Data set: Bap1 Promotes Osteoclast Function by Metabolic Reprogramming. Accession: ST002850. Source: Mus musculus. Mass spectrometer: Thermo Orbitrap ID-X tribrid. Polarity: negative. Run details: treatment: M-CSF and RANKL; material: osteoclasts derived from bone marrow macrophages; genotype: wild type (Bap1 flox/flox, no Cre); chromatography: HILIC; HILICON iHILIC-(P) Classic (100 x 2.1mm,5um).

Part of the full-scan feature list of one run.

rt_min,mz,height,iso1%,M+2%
12.01,138.941,1.7e5,-,-
12.01,260.880,1.6e5,-,-
12.01,326.852,1.2e5,2,12
12.01,366.844,7.7e4,-,-
12.04,100.986,1.0e6,-,-
12.04,116.960,4.8e5,1,6
12.04,99.006,1.6e5,-,-
12.07,91.022,1.1e5,-,-
12.07,156.946,6.6e4,-,-
12.10,100.986,6.6e5,-,-
12.19,116.960,3.0e5,-,-
12.19,94.981,1.5e5,-,-
12.19,174.957,1.4e5,-,-
12.19,196.939,5.7e4,-,-
12.26,116.959,3.1e5,-,-
12.32,91.022,1.3e5,-,-
12.35,174.957,2.4e5,-,-
12.35,94.981,1.9e5,-,-
12.35,156.946,1.6e5,-,-
12.48,91.022,1.3e5,-,-
12.48,100.986,7.2e4,-,-
12.64,91.022,1.4e5,-,-
12.64,100.986,6.3e4,-,-
12.67,156.946,1.9e5,-,-
12.80,156.946,2.2e5,-,-
12.80,94.981,1.9e5,-,-
12.80,91.022,1.3e5,-,-
12.83,174.957,2.9e5,-,-
12.96,174.957,3.1e5,-,-
12.96,156.946,2.2e5,-,-
13.16,255.233,1.5e5,-,-
13.38,255.233,1.4e5,-,-
13.45,156.946,2.0e5,-,-
13.54,91.022,1.4e5,-,-
13.64,156.946,2.0e5,-,-
13.70,94.981,1.6e5,-,-
13.86,94.981,1.7e5,-,-
13.86,91.022,1.4e5,-,-
14.00,174.957,3.1e5,-,-
14.00,156.946,2.2e5,-,-
14.13,94.981,1.5e5,-,-
14.26,94.981,1.6e5,-,-
14.45,255.233,1.3e5,-,-
14.58,94.981,1.5e5,-,-
14.58,91.022,1.4e5,-,-
14.65,91.022,1.3e5,-,-
14.68,83.025,4.8e4,-,-
15.10,174.957,2.6e5,-,-
15.33,91.022,1.3e5,-,-
15.49,174.957,2.3e5,-,-
15.52,91.022,1.4e5,-,-
15.52,255.233,1.3e5,-,-
15.65,94.981,1.4e5,-,-
15.72,174.957,2.5e5,-,-
15.72,91.022,1.3e5,-,-
15.75,255.233,1.3e5,-,-
15.78,91.022,1.4e5,-,-
15.84,174.957,2.4e5,-,-
15.88,156.946,1.7e5,-,-
